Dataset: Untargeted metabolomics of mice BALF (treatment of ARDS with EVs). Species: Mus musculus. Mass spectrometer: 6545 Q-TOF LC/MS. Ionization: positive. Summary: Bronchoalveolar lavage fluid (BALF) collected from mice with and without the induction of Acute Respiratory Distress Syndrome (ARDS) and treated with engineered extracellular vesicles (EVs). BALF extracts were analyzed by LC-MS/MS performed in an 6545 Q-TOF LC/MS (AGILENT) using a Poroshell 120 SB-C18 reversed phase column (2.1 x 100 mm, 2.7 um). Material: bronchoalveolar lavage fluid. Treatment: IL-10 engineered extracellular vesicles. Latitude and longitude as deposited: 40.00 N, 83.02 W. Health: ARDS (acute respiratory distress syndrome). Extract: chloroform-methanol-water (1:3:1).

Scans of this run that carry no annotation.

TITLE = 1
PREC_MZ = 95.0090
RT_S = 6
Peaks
mz:64.9964 int:10
mz:76.9977 int:21
mz:77.0241 int:1
mz:77.9648 int:5
mz:84.9570 int:11
mz:84.9847 int:1
mz:92.9914 int:9
mz:95.0084 int:100

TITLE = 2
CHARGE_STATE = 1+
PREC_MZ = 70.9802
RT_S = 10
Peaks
mz:53.0398 int:51
mz:53.0736 int:3
mz:70.9807 int:100

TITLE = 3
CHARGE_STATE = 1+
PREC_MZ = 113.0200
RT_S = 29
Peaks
mz:56.9637 int:5
mz:57.0329 int:11
mz:62.9831 int:5
mz:68.9832 int:9
mz:75.0029 int:26
mz:76.9268 int:10
mz:76.9644 int:7
mz:76.9983 int:67
mz:80.9631 int:23
mz:80.9821 int:24
mz:84.9596 int:17
mz:84.9955 int:12
mz:85.0269 int:8
mz:92.9935 int:42
mz:95.0079 int:100

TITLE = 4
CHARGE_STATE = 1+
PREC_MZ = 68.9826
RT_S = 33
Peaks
mz:69.0325 int:100

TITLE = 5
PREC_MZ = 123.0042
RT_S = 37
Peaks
mz:75.0006 int:4
mz:78.9472 int:6
mz:84.9595 int:11
mz:86.9543 int:4
mz:86.9648 int:8
mz:90.9017 int:5
mz:90.9798 int:6
mz:91.0348 int:2
mz:95.0073 int:27
mz:97.9563 int:4
mz:104.9664 int:18
mz:104.9971 int:3
mz:108.9443 int:3
mz:113.9694 int:7
mz:123.0039 int:100

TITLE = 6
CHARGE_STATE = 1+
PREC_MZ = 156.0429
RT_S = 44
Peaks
mz:61.9374 int:10
mz:68.0499 int:37
mz:78.9848 int:57
mz:96.9977 int:29
mz:99.8914 int:5
mz:110.0681 int:23
mz:112.0498 int:61
mz:119.9527 int:41
mz:120.9559 int:43
mz:125.9630 int:22
mz:128.9577 int:15
mz:156.0427 int:100

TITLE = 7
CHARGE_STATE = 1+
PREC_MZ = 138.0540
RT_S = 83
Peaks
mz:80.9484 int:24
mz:92.0515 int:22
mz:119.1285 int:2
mz:120.0437 int:5
mz:138.0550 int:100

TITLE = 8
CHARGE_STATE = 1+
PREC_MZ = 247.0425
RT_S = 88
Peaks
mz:62.9812 int:10
mz:77.0943 int:3
mz:102.0883 int:11
mz:130.0208 int:4
mz:186.9133 int:15
mz:188.1922 int:5
mz:200.9402 int:12
mz:229.0309 int:13
mz:247.0431 int:100

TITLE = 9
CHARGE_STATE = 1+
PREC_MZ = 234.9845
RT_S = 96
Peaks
mz:62.9840 int:10
mz:95.0094 int:7
mz:104.9935 int:100
mz:118.9182 int:11
mz:118.9727 int:11
mz:132.9872 int:9
mz:136.9316 int:21
mz:162.9991 int:46

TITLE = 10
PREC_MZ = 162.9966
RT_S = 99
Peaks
mz:84.9581 int:15
mz:85.0265 int:4
mz:97.0266 int:9
mz:104.9960 int:9
mz:115.0382 int:17
mz:116.9869 int:14
mz:117.0558 int:17
mz:127.9763 int:4
mz:130.9669 int:49
mz:134.9848 int:4
mz:144.0988 int:7
mz:144.1136 int:2
mz:145.0481 int:3
mz:147.8250 int:3
mz:162.9974 int:100

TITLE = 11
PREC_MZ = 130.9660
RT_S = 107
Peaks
mz:84.9600 int:100
mz:120.9601 int:4
mz:130.9661 int:30

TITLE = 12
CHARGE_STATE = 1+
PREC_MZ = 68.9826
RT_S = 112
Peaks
mz:62.9093 int:100

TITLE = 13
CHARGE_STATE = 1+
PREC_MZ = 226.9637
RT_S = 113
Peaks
mz:118.9192 int:12
mz:136.9320 int:100
mz:180.9547 int:12

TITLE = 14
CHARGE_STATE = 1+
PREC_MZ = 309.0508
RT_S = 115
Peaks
mz:80.9487 int:8
mz:100.9906 int:21
mz:128.9863 int:49
mz:135.0035 int:22
mz:145.0182 int:5
mz:155.0034 int:7
mz:164.9801 int:4
mz:173.0133 int:100
mz:174.9931 int:15
mz:201.0083 int:9
mz:210.9854 int:5
mz:218.9294 int:10
mz:219.0187 int:47

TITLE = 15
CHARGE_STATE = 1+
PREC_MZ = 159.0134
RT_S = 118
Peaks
mz:55.0182 int:5
mz:68.9829 int:48
mz:69.0183 int:21
mz:82.9822 int:6
mz:86.9919 int:4
mz:98.9845 int:15
mz:113.0088 int:100
mz:118.9214 int:14
mz:136.9348 int:18
mz:139.0281 int:4

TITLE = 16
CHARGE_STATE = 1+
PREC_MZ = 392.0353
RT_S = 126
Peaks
mz:124.9381 int:100
mz:136.0617 int:9
mz:180.0268 int:12
mz:238.9751 int:5
mz:256.9789 int:23
mz:286.8627 int:12
mz:290.0881 int:15
mz:298.8080 int:9
mz:323.8016 int:7
mz:374.0228 int:75
mz:392.0370 int:54

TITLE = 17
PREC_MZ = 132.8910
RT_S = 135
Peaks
mz:56.9415 int:8
mz:86.9631 int:6
mz:88.9695 int:45
mz:101.0088 int:100
mz:114.9875 int:41
mz:132.8884 int:32

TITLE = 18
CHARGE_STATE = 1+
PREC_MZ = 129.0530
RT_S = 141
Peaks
mz:68.9960 int:100
mz:76.9947 int:18
mz:83.0104 int:7
mz:97.0057 int:21

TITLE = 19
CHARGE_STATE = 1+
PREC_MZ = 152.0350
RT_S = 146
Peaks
mz:58.0668 int:24
mz:59.0733 int:100
mz:85.9661 int:8
mz:96.0204 int:13
mz:115.9825 int:17
mz:121.0098 int:8
mz:134.9425 int:8
mz:135.0310 int:49
mz:140.0014 int:6

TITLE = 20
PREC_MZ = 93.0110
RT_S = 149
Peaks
mz:60.9516 int:1
mz:63.0030 int:3
mz:74.9325 int:16
mz:75.0029 int:10
mz:90.9952 int:4
mz:93.0132 int:100

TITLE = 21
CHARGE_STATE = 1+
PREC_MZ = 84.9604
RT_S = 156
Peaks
mz:56.9428 int:14
mz:56.9658 int:14
mz:84.9613 int:100

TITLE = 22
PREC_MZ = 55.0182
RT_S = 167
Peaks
mz:55.0051 int:14
mz:55.0172 int:19
mz:55.0288 int:18
mz:55.0553 int:100
mz:55.0941 int:3
mz:55.1352 int:1
mz:55.3585 int:2

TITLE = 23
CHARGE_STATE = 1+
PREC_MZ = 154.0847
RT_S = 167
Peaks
mz:110.0351 int:32
mz:122.0937 int:13
mz:136.9319 int:18
mz:137.0177 int:100
mz:139.0615 int:20
mz:154.0844 int:16

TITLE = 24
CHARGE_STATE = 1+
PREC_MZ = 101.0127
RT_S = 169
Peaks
mz:55.0023 int:5
mz:55.0180 int:25
mz:68.9827 int:100
mz:73.0298 int:27
mz:82.9767 int:5

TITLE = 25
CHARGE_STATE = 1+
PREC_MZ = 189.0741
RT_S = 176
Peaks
mz:56.9654 int:40
mz:84.9586 int:83
mz:100.9917 int:31
mz:120.9558 int:15
mz:152.9054 int:15
mz:156.9628 int:11
mz:170.9802 int:13
mz:171.0635 int:62
mz:189.0731 int:100

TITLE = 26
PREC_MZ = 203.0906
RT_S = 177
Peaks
mz:79.0317 int:1
mz:82.9456 int:2
mz:106.8504 int:1
mz:152.9808 int:1
mz:156.9772 int:4
mz:164.9294 int:4
mz:165.9171 int:3
mz:170.9209 int:2
mz:170.9913 int:10
mz:171.0625 int:7
mz:172.0634 int:1
mz:185.0045 int:2
mz:185.0456 int:3
mz:187.9203 int:2
mz:203.0907 int:100

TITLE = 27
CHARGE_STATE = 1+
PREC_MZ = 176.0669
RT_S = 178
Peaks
mz:56.9646 int:37
mz:71.0468 int:17
mz:76.9264 int:20
mz:84.9575 int:71
mz:88.0759 int:35
mz:90.0167 int:11
mz:98.0591 int:47
mz:129.9890 int:22
mz:130.0326 int:28
mz:130.1199 int:5
mz:140.9241 int:39
mz:147.9899 int:25
mz:176.0640 int:100

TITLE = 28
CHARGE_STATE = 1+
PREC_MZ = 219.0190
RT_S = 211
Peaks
mz:58.9521 int:8
mz:84.9614 int:100
mz:86.0905 int:10
mz:86.9606 int:26
mz:96.0874 int:27
mz:98.9758 int:6
mz:100.9920 int:7
mz:118.9396 int:14
mz:120.9657 int:13
mz:128.9885 int:48
mz:129.0162 int:4
mz:134.9400 int:30
mz:136.9322 int:74
mz:145.0165 int:17
mz:146.1356 int:9
mz:150.9131 int:16
mz:160.9198 int:31
mz:172.9032 int:6
mz:173.0136 int:92
mz:182.9711 int:33
mz:183.0002 int:22
mz:186.8852 int:16
mz:187.0595 int:33
mz:200.9223 int:12
mz:200.9991 int:18

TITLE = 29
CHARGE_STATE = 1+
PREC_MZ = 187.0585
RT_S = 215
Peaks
mz:70.0657 int:11
mz:74.9311 int:5
mz:76.9268 int:5
mz:88.9549 int:11
mz:118.9224 int:14
mz:136.9319 int:100
mz:138.9830 int:6
mz:154.9417 int:18
mz:154.9700 int:7
mz:155.9412 int:11
mz:156.9627 int:4
mz:168.8777 int:7
mz:168.9956 int:9
mz:187.0571 int:10

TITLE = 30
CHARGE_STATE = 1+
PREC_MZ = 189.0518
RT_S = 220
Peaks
mz:56.9629 int:38
mz:76.9235 int:4
mz:84.9623 int:84
mz:98.9460 int:12
mz:100.9906 int:56
mz:102.9407 int:52
mz:112.9900 int:23
mz:114.9103 int:27
mz:114.9666 int:19
mz:122.9191 int:34
mz:122.9704 int:33
mz:130.8860 int:11
mz:134.9418 int:48
mz:134.9686 int:5
mz:138.9181 int:22
mz:138.9624 int:15
mz:140.9364 int:33
mz:142.9504 int:43
mz:145.0184 int:78
mz:152.9052 int:45
mz:152.9827 int:100
mz:156.9268 int:5
mz:160.0745 int:25
mz:170.9472 int:54
mz:170.9848 int:10

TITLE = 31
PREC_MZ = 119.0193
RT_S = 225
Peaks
mz:68.9816 int:7
mz:86.9551 int:7
mz:86.9642 int:5
mz:101.0091 int:100

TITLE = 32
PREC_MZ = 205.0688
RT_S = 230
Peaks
mz:157.0464 int:24
mz:172.9877 int:10
mz:173.0493 int:3
mz:181.9614 int:10
mz:186.8618 int:3
mz:187.0024 int:70
mz:187.0371 int:16
mz:205.0699 int:100

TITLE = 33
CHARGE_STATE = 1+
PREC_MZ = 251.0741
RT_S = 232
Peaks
mz:112.9898 int:13
mz:123.8966 int:6
mz:136.9296 int:53
mz:141.0128 int:56
mz:147.9085 int:43
mz:152.9032 int:24
mz:159.0256 int:75
mz:194.8826 int:7
mz:200.9637 int:11
mz:204.9016 int:22
mz:214.9088 int:15
mz:214.9371 int:68
mz:218.9308 int:45
mz:218.9751 int:55
mz:220.8769 int:31
mz:222.9335 int:9
mz:232.9434 int:13
mz:233.0644 int:100
mz:251.0726 int:69

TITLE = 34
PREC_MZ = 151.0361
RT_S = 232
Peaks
mz:74.9284 int:4
mz:82.9439 int:10
mz:87.0961 int:2
mz:118.9851 int:10
mz:122.9549 int:6
mz:132.8904 int:12
mz:132.9023 int:8
mz:132.9587 int:2
mz:132.9813 int:6
mz:133.0255 int:28
mz:142.0072 int:3
mz:151.0364 int:100

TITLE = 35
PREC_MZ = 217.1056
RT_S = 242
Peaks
mz:118.1028 int:4
mz:180.8798 int:4
mz:180.9005 int:4
mz:184.8320 int:3
mz:184.9009 int:3
mz:185.0231 int:3
mz:198.8870 int:10
mz:198.9374 int:13
mz:198.9859 int:4
mz:199.0590 int:5
mz:199.1450 int:1
mz:199.9400 int:3
mz:217.1050 int:100

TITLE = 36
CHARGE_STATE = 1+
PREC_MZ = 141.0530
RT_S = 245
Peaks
mz:71.0146 int:33
mz:76.9285 int:100
mz:76.9694 int:7
mz:76.9972 int:38
mz:79.0103 int:22
mz:91.1194 int:4
mz:92.9416 int:6
mz:114.0531 int:20
mz:122.9513 int:6
mz:135.9478 int:24
mz:136.9918 int:10

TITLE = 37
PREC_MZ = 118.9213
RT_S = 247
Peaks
mz:86.9596 int:21
mz:88.9622 int:4
mz:90.9048 int:7
mz:101.0086 int:100
mz:102.9593 int:5
mz:118.9212 int:45

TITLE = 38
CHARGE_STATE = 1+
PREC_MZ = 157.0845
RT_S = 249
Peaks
mz:56.9627 int:24
mz:60.9492 int:40
mz:74.9317 int:100
mz:78.9257 int:26
mz:86.9468 int:15
mz:88.9530 int:19
mz:92.9029 int:25
mz:102.9439 int:14
mz:111.0445 int:53
mz:115.0782 int:11
mz:121.0054 int:15
mz:139.0075 int:8
mz:157.0812 int:90

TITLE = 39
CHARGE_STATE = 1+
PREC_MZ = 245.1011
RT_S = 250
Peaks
mz:58.9604 int:11
mz:61.0392 int:18
mz:76.0849 int:7
mz:83.0198 int:10
mz:84.9613 int:58
mz:136.9339 int:3
mz:137.0580 int:9
mz:140.9524 int:11
mz:150.8700 int:3
mz:155.0441 int:17
mz:162.9085 int:10
mz:180.8792 int:50
mz:185.9164 int:10
mz:191.9923 int:9
mz:194.9307 int:11
mz:194.9995 int:11
mz:198.9113 int:23
mz:199.8971 int:39
mz:208.9284 int:28
mz:211.8894 int:19
mz:213.0705 int:53
mz:213.1130 int:4
mz:218.8734 int:4
mz:219.0450 int:8
mz:226.9045 int:28
mz:245.1007 int:100

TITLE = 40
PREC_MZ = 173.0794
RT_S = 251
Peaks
mz:59.0480 int:4
mz:84.9598 int:7
mz:108.9549 int:2
mz:122.9298 int:6
mz:124.9634 int:3
mz:134.9408 int:9
mz:136.9305 int:5
mz:140.9526 int:5
mz:141.0005 int:8
mz:142.9749 int:3
mz:154.9100 int:10
mz:154.9427 int:45
mz:154.9758 int:15
mz:155.0014 int:7
mz:155.0330 int:5
mz:155.1381 int:2
mz:173.0798 int:100

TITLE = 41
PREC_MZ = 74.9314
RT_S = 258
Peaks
mz:65.9777 int:11
mz:74.9316 int:100

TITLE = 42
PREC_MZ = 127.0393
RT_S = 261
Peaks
mz:62.9818 int:6
mz:67.0461 int:2
mz:76.9277 int:6
mz:76.9996 int:4
mz:94.9730 int:5
mz:95.0100 int:18
mz:107.0272 int:3
mz:108.9535 int:8
mz:109.0246 int:36
mz:110.9465 int:8
mz:124.9745 int:3
mz:127.0374 int:100

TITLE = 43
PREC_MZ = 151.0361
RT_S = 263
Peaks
mz:56.9337 int:2
mz:82.9439 int:4
mz:101.0065 int:8
mz:103.0143 int:2
mz:103.0345 int:4
mz:114.9860 int:3
mz:118.9899 int:2
mz:119.0070 int:2
mz:132.9012 int:20
mz:132.9565 int:3
mz:133.0247 int:13
mz:133.0460 int:1
mz:134.9621 int:4
mz:151.0355 int:100

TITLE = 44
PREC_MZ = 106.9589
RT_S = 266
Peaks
mz:59.0066 int:9
mz:74.9305 int:100
mz:75.0009 int:11
mz:77.0178 int:97
mz:87.9420 int:6
mz:88.9520 int:31
mz:89.0197 int:9
mz:97.9568 int:33
mz:105.0124 int:21
mz:106.9594 int:88

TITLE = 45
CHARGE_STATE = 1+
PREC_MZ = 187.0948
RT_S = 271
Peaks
mz:56.9655 int:7
mz:74.9316 int:8
mz:76.0121 int:6
mz:80.9486 int:11
mz:84.9562 int:6
mz:97.0499 int:9
mz:108.9712 int:6
mz:109.0097 int:6
mz:118.9204 int:13
mz:124.9621 int:5
mz:136.8801 int:5
mz:136.9322 int:100
mz:138.9797 int:10
mz:150.9577 int:9
mz:154.9772 int:18
mz:168.9906 int:10
mz:182.8596 int:6
mz:187.0923 int:13

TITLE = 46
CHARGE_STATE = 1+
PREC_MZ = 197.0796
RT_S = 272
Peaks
mz:81.0032 int:28
mz:84.9586 int:56
mz:87.0431 int:23
mz:98.9851 int:70
mz:100.9567 int:36
mz:103.0167 int:19
mz:104.9015 int:21
mz:118.9216 int:15
mz:118.9667 int:19
mz:118.9821 int:19
mz:132.9008 int:14
mz:133.0259 int:14
mz:134.9229 int:26
mz:136.9301 int:100
mz:146.9605 int:19
mz:147.0023 int:12
mz:147.0419 int:20
mz:148.9683 int:38
mz:150.9088 int:31
mz:150.9217 int:10
mz:151.0337 int:14
mz:160.9211 int:22
mz:160.9446 int:23
mz:164.9598 int:36
mz:166.9874 int:25
mz:168.9284 int:34
mz:178.9554 int:25
mz:178.9740 int:86

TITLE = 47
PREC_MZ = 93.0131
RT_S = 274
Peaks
mz:60.9495 int:9
mz:60.9849 int:6
mz:64.9551 int:2
mz:74.9314 int:7
mz:75.0021 int:3
mz:76.0270 int:1
mz:84.9617 int:3
mz:90.9983 int:1
mz:93.0132 int:100

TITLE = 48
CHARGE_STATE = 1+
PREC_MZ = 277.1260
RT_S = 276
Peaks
mz:56.9630 int:10
mz:84.9603 int:31
mz:98.9729 int:7
mz:100.9908 int:21
mz:134.9409 int:6
mz:141.0525 int:23
mz:145.0182 int:83
mz:160.9933 int:9
mz:162.9393 int:24
mz:168.9779 int:8
mz:187.0292 int:7
mz:187.9963 int:25
mz:204.9100 int:11
mz:206.9398 int:7
mz:213.0723 int:89
mz:215.0931 int:27
mz:220.8840 int:13
mz:221.8869 int:6
mz:226.9046 int:20
mz:226.9308 int:12
mz:227.0885 int:13
mz:231.0574 int:79
mz:232.0617 int:8
mz:244.9174 int:9
mz:244.9761 int:7
mz:245.0995 int:100
mz:255.9290 int:8
mz:258.8694 int:6

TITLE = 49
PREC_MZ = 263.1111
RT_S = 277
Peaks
mz:150.9258 int:3
mz:191.1732 int:1
mz:194.8591 int:2
mz:202.0416 int:4
mz:216.8759 int:2
mz:226.8644 int:5
mz:226.8833 int:6
mz:226.9019 int:5
mz:226.9616 int:2
mz:230.8894 int:4
mz:230.9898 int:7
mz:231.0856 int:2
mz:244.8548 int:3
mz:244.9117 int:3
mz:244.9688 int:10
mz:245.0353 int:4
mz:248.9351 int:1
mz:253.8573 int:8
mz:253.9289 int:1
mz:263.1113 int:100

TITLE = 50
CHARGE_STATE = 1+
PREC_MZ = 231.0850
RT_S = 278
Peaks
mz:84.9573 int:34
mz:124.9868 int:6
mz:139.0058 int:18
mz:145.0166 int:11
mz:145.9310 int:42
mz:150.9629 int:21
mz:152.9859 int:8
mz:153.0724 int:28
mz:155.0237 int:19
mz:160.9118 int:8
mz:169.0675 int:20
mz:174.8797 int:35
mz:180.8805 int:32
mz:180.9773 int:84
mz:182.9332 int:14
mz:185.0133 int:36
mz:185.0658 int:12
mz:194.8580 int:11
mz:194.9062 int:9
mz:198.9010 int:17
mz:198.9353 int:11
mz:199.0566 int:100
mz:212.9430 int:9
mz:213.0417 int:7
mz:231.0836 int:40

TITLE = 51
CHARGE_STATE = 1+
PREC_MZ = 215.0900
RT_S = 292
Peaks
mz:56.9648 int:5
mz:84.0814 int:6
mz:84.9599 int:18
mz:118.9220 int:18
mz:136.9319 int:100
mz:140.9177 int:21
mz:164.9616 int:5
mz:178.9460 int:5
mz:182.8981 int:4
mz:182.9342 int:5
mz:215.0863 int:22
